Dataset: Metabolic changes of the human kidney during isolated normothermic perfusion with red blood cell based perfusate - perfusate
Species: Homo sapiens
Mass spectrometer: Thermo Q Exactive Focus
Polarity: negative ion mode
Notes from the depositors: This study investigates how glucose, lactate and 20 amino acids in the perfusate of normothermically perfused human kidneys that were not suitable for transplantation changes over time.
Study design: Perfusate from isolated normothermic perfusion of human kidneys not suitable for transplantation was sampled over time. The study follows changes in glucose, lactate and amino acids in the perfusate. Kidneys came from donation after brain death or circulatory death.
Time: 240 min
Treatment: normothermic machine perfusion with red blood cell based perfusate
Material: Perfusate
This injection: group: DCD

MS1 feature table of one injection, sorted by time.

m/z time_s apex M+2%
407.948 755 1.9e5 -
570.893 755 1.7e5 -
448.949 755 1.6e5 -
598.953 755 1.2e5 -
101.061 755 1.2e5 -
576.972 755 9.4e4 -
157.005 755 8.7e4 -
696.986 755 7.5e4 -
516.922 755 7.0e4 -
96.976 755 2.4e5 -
174.892 755 1.2e5 -
342.895 755 9.4e4 -
629.938 755 8.7e4 -
118.969 755 6.1e4 -
298.905 755 4.8e4 -
175.019 755 2.2e5 -
662.874 755 2.0e5 -
248.997 755 1.9e5 -
258.964 755 1.9e5 -
163.087 755 1.4e5 -
650.915 755 1.4e5 -
503.882 755 1.3e5 -
84.009 755 1.2e5 -
389.005 755 1.1e5 -
608.906 755 6.6e4 -
208.935 755 4.7e4 -
195.905 756 2.3e5 -
516.951 756 2.2e5 -
566.027 756 1.6e5 -
505.931 756 1.5e5 -
670.010 756 1.0e5 -
96.977 756 9.9e4 -
244.961 756 6.5e4 -
134.973 756 5.7e4 -
279.067 756 5.6e4 -
428.022 756 2.3e5 -
160.935 756 1.8e5 -
766.856 756 1.5e5 -
680.955 756 1.2e5 -
614.984 756 1.1e5 -
188.059 756 8.4e4 -
390.063 756 8.3e4 -
435.909 756 6.4e4 -
452.064 756 3.7e4 -
347.019 756 1.4e5 -
362.898 756 1.0e5 -
138.019 756 9.2e4 -
200.953 756 5.2e4 -
254.897 756 5.0e4 -
434.920 756 1.4e5 -
330.989 756 1.3e5 -
493.993 756 1.2e5 -
446.880 756 1.2e5 -
630.913 756 1.1e5 -
101.010 756 1.1e5 -
159.102 756 9.2e4 -
592.875 756 8.5e4 -
706.836 756 8.4e4 -
462.880 756 7.9e4 -
111.020 756 6.5e4 -
408.937 756 6.5e4 -
526.903 756 5.9e4 -
497.966 756 4.6e4 -
441.912 756 4.0e4 -
329.987 757 2.2e5 -
92.034 757 2.1e5 -
159.939 757 1.1e5 -
366.946 757 1.0e5 -
248.057 757 7.3e4 -
224.165 757 6.6e4 -
99.033 757 4.4e4 -
658.974 757 1.0e5 -
718.794 757 9.5e4 -
280.968 757 7.5e4 -
117.056 757 7.0e4 -
317.976 757 5.1e4 -
330.963 757 1.4e5 -
151.051 757 1.4e5 -
510.873 757 9.5e4 -
140.138 757 8.2e4 -
696.092 757 6.7e4 -
298.906 757 4.0e4 -
143.999 758 1.3e5 -
494.969 758 1.2e5 -
436.927 758 8.4e4 -
419.928 758 8.3e4 -
450.913 758 6.4e4 -
278.817 758 4.6e4 -
614.090 758 1.5e5 -
430.098 758 1.2e5 -
474.941 758 6.6e4 -
548.935 758 6.5e4 -
405.912 758 6.0e4 -
123.021 758 5.6e4 -
228.004 758 5.1e4 -
82.003 758 1.9e5 -
222.931 758 9.1e4 -
199.170 758 8.9e4 -
446.900 758 7.6e4 -
123.056 758 7.5e4 -
135.045 758 7.5e4 -
181.072 758 6.3e4 -
405.899 758 5.8e4 -
554.069 758 4.6e4 -
412.966 759 1.4e5 -
140.981 759 1.3e5 -
369.980 759 9.7e4 -
452.080 759 8.1e4 -
451.983 759 5.5e4 -
118.051 759 4.9e4 -
585.884 759 4.7e4 -
369.084 759 1.6e5 -
314.968 759 9.6e4 -
478.841 759 8.8e4 -
511.108 759 8.1e4 -
162.978 759 7.9e4 -
417.869 759 7.8e4 -
658.774 759 6.7e4 -
392.937 759 8.6e4 -
223.108 759 8.4e4 -
197.012 760 1.1e5 -
139.805 760 7.6e4 -
123.902 760 6.6e4 -
88.012 760 3.9e4 -
141.904 760 8.1e4 -
161.046 760 7.9e4 -
195.051 760 5.6e4 -
177.983 761 6.2e4 -
147.066 761 1.2e5 -
168.980 761 7.4e4 -
244.962 761 6.8e4 -
452.064 761 6.0e4 -
90.028 761 5.6e4 -
279.066 761 5.3e4 -
125.993 761 4.6e4 -
534.066 761 4.4e4 -
512.853 761 1.5e5 -
149.072 761 7.6e4 -
718.794 761 7.5e4 -
222.932 761 5.6e4 -
336.890 761 5.6e4 -
281.248 761 5.2e4 -
98.980 761 4.4e4 -
183.013 762 2.0e5 -
130.087 762 9.3e4 -
134.973 762 6.6e4 -
119.000 762 5.6e4 -
466.934 762 5.2e4 -
506.006 762 1.5e5 -
472.067 762 7.5e4 -
250.145 762 7.3e4 -
272.883 762 5.9e4 -
478.974 762 4.4e4 -
248.986 762 2.5e5 -
76.979 762 7.8e4 -
219.175 762 5.2e4 -
410.887 763 8.0e4 -
452.080 763 7.8e4 -
419.928 763 5.2e4 -
485.026 763 5.0e4 -
462.881 763 5.0e4 -
99.033 763 3.5e4 -
124.040 763 9.6e4 -
206.950 763 5.3e4 -
386.885 763 8.7e4 -
418.893 763 6.0e4 -
307.002 763 5.0e4 -
514.843 763 4.3e4 -
175.017 764 2.3e5 -
198.965 764 1.5e5 -
205.974 764 8.9e4 -
143.071 764 4.7e4 -
237.035 764 4.7e4 -
456.965 764 4.1e4 -
157.994 764 7.8e4 -
272.922 764 6.7e4 -
336.890 764 6.5e4 -
142.065 764 4.5e4 -
233.154 765 1.0e5 -
522.830 765 7.7e4 -
232.915 765 6.0e4 -
544.812 765 5.1e4 -
354.892 765 5.1e4 -
272.958 765 4.4e4 -
82.003 765 1.7e5 -
460.830 765 7.9e4 -
305.875 765 6.4e4 -
510.873 765 4.9e4 -
272.883 765 3.6e4 -
396.910 765 3.3e4 -
228.932 765 2.3e5 -
232.965 765 1.8e5 -
310.934 765 1.6e5 -
364.877 765 1.1e5 -
354.924 765 6.6e4 -
544.883 765 4.2e4 -
436.927 765 7.3e4 -
298.905 765 7.0e4 -
364.903 765 5.4e4 -
220.944 766 5.7e4 -
